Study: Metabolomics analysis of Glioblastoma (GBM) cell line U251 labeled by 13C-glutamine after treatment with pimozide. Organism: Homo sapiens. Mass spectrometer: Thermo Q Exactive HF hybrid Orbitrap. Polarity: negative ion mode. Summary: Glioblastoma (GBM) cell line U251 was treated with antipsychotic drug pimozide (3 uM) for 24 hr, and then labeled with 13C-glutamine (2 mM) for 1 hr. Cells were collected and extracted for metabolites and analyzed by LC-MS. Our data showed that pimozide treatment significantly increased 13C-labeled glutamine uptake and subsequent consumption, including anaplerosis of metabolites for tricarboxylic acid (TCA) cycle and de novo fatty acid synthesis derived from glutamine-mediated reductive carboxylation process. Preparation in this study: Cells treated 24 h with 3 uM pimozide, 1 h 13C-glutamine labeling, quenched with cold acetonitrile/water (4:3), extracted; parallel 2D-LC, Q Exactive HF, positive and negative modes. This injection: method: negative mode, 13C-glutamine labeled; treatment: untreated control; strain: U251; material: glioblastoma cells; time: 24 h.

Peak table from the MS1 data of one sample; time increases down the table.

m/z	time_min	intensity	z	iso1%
119.035	6.78	2.1e5	-	-
242.052	6.78	1.7e5	-	-
71.014	6.78	1.6e5	-	-
155.874	6.78	1.6e5	-	-
179.056	6.78	1.2e6	1	7
225.061	6.78	8.9e5	1	9
193.017	6.78	4.8e5	-	-
201.002	6.78	2.5e5	-	-
212.927	6.78	2.2e5	-	-
161.045	6.78	1.9e5	-	-
204.944	6.79	1.7e5	-	-
218.033	6.80	2.6e5	-	-
231.062	6.80	4.0e5	-	-
275.053	6.80	3.6e5	1	12
144.992	6.80	2.3e5	-	-
167.018	6.80	2.2e5	-	-
141.985	6.80	1.7e5	-	-
347.074	6.80	4.2e5	1	13
272.090	6.80	4.0e5	-	-
149.008	6.82	8.6e5	-	-
94.980	6.82	2.4e5	-	-
72.993	6.82	2.2e5	-	-
155.002	6.83	7.4e5	-	-
142.982	6.83	2.7e5	-	-
119.947	6.83	2.0e5	-	-
122.975	6.83	1.9e5	-	-
139.051	6.83	1.7e5	-	-
174.955	6.83	2.5e5	-	-
172.958	6.84	1.2e6	-	-
218.963	6.84	3.9e5	-	-
103.015	6.84	2.6e5	-	-
154.947	6.84	2.1e5	-	-
118.931	6.84	6.0e5	-	-
130.051	6.84	4.1e5	-	-
120.928	6.84	2.4e5	-	-
134.047	6.84	2.0e5	-	-
214.999	6.84	2.5e5	-	-
238.931	6.85	6.4e5	-	-
252.947	6.85	3.8e5	-	-
170.944	6.85	3.3e5	-	-
240.928	6.85	2.3e5	-	-
188.021	6.85	3.2e5	-	-
336.908	6.85	3.0e5	-	-
404.896	6.85	2.0e5	-	-
472.883	6.85	1.9e5	-	-
268.921	6.85	1.8e5	-	-
390.880	6.85	1.7e5	-	-
263.096	6.85	1.5e6	1	13
214.023	6.85	6.6e5	-	-
349.998	6.85	5.1e5	-	-
212.065	6.85	5.0e5	-	-
323.118	6.85	3.6e5	-	-
322.893	6.85	3.5e5	-	-
254.905	6.85	3.3e5	-	-
417.985	6.85	3.2e5	-	-
282.010	6.85	2.7e5	-	-
432.001	6.85	2.3e5	-	-
307.123	6.85	2.3e5	-	-
364.014	6.85	2.1e5	-	-
338.867	6.85	1.8e5	-	-
365.972	6.85	1.6e5	-	-
154.062	6.86	2.4e5	-	-
530.832	6.86	1.8e5	-	-
420.869	6.86	1.8e5	-	-
433.959	6.86	1.7e5	-	-
294.923	6.86	1.5e6	-	-
376.926	6.86	1.5e6	-	-
514.859	6.86	8.1e5	-	-
446.872	6.86	7.2e5	-	-
528.874	6.86	6.4e5	-	-
378.884	6.86	6.3e5	-	-
364.869	6.86	6.2e5	-	-
596.861	6.86	5.5e5	-	-
432.857	6.86	5.2e5	-	-
582.846	6.86	5.1e5	-	-
458.929	6.86	4.8e5	-	-
308.939	6.86	4.6e5	-	-
500.843	6.86	4.1e5	-	-
350.894	6.86	4.0e5	-	-
460.889	6.86	3.8e5	-	-
650.830	6.86	3.1e5	-	-
212.921	6.86	3.0e5	-	-
390.942	6.86	2.9e5	-	-
610.877	6.86	2.9e5	-	-
296.882	6.86	2.8e5	-	-
392.900	6.86	2.8e5	-	-
306.981	6.86	2.8e5	-	-
296.922	6.86	2.6e5	-	-
678.865	6.86	2.6e5	-	-
542.890	6.86	2.3e5	-	-
448.871	6.86	2.1e5	-	-
540.931	6.86	2.1e5	-	-
378.925	6.86	2.0e5	-	-
310.898	6.86	1.8e5	-	-
444.914	6.86	1.6e6	1	8
566.872	6.86	1.5e6	1	6
210.962	6.86	1.4e6	-	-
580.888	6.86	1.4e6	1	9
484.870	6.86	1.2e6	-	-
594.904	6.86	8.0e5	-	-
648.874	6.86	7.8e5	-	-
526.916	6.86	7.8e5	-	-
634.858	6.86	6.5e5	-	-
552.855	6.86	6.0e5	-	-
662.890	6.86	5.6e5	-	-
716.864	6.86	4.3e5	-	-
664.846	6.86	3.6e5	-	-
156.991	6.86	3.5e5	-	-
418.882	6.86	2.9e5	-	-
608.919	6.86	2.6e5	-	-
620.844	6.86	2.4e5	-	-
732.838	6.86	2.4e5	-	-
718.822	6.86	1.8e5	-	-
524.958	6.86	4.3e5	-	-
730.879	6.86	3.0e5	-	-
676.908	6.86	2.7e5	-	-
224.978	6.86	2.6e5	-	-
198.944	6.86	1.9e5	-	-
632.902	6.87	1.3e6	1	9
442.955	6.87	1.3e6	1	8
618.887	6.87	1.0e6	1	11
374.968	6.87	8.8e5	-	-
536.883	6.87	8.6e5	-	-
660.933	6.87	4.8e5	-	-
152.992	6.87	2.6e5	-	-
702.848	6.87	2.4e5	-	-
768.877	6.87	2.2e5	-	-
578.930	6.87	1.5e6	-	-
646.918	6.87	9.6e5	1	12
700.890	6.87	6.4e5	-	-
592.946	6.87	6.2e5	-	-
306.918	6.87	5.0e5	-	-
714.906	6.87	4.8e5	-	-
686.874	6.87	3.8e5	-	-
604.871	6.87	3.6e5	-	-
782.893	6.87	2.7e5	-	-
728.921	6.87	2.5e5	-	-
402.937	6.87	1.7e5	-	-
456.970	6.87	2.7e5	-	-
402.012	6.87	4.0e5	-	-
157.011	6.87	2.4e5	-	-
470.893	6.87	2.0e5	-	-
469.998	6.87	1.7e5	-	-
320.934	6.88	4.2e5	-	-
388.921	6.88	3.2e5	-	-
484.014	6.88	2.3e5	-	-
456.909	6.88	2.1e5	-	-
280.052	6.88	3.1e5	-	-
416.027	6.88	2.7e5	-	-
386.940	6.88	2.0e5	-	-
266.036	6.88	8.8e5	-	-
334.024	6.88	6.7e5	-	-
348.040	6.88	3.4e5	-	-
545.945	6.90	2.8e5	-	-
193.990	6.90	1.8e5	-	-
126.003	6.91	4.5e5	-	-
374.006	6.91	1.9e5	-	-
156.028	6.91	8.8e5	-	-
206.010	6.91	5.2e5	-	-
423.988	6.91	2.0e5	-	-
374.906	6.91	2.0e5	-	-
164.039	6.91	2.4e5	-	-
327.969	6.92	1.0e6	-	-
259.982	6.92	9.8e5	-	-
341.985	6.92	7.0e5	-	-
273.997	6.92	5.0e5	-	-
477.959	6.92	3.6e5	-	-
232.026	6.92	2.9e5	-	-
463.944	6.92	2.5e5	-	-
395.956	6.92	5.0e5	-	-
491.975	6.92	2.8e5	-	-
559.962	6.92	1.9e5	-	-
409.972	6.92	5.2e5	-	-
282.057	6.92	2.6e5	-	-
176.010	6.92	2.2e5	-	-
457.987	6.93	6.3e5	-	-
554.006	6.93	4.9e5	-	-
265.047	6.93	2.8e5	-	-
327.078	6.93	2.4e5	-	-
621.994	6.93	3.2e5	-	-
418.031	6.93	6.1e5	-	-
404.015	6.93	1.5e6	-	-
390.000	6.93	1.4e6	1	14
259.090	6.93	6.3e5	-	-
350.044	6.93	3.6e5	-	-
525.974	6.94	3.4e5	-	-
74.025	6.94	3.3e5	-	-
472.003	6.94	9.7e5	1	10
607.977	6.94	3.6e5	-	-
568.022	6.94	2.1e5	-	-
689.982	6.94	2.0e5	-	-
675.965	6.94	1.8e5	-	-
539.989	6.94	5.3e5	-	-
636.009	6.94	2.1e5	-	-
486.018	6.95	5.2e5	-	-
500.034	6.95	2.1e5	-	-
302.100	6.95	6.6e5	-	-
370.088	6.95	3.6e5	-	-
84.991	6.95	3.1e5	-	-
521.912	6.95	1.7e5	-	-
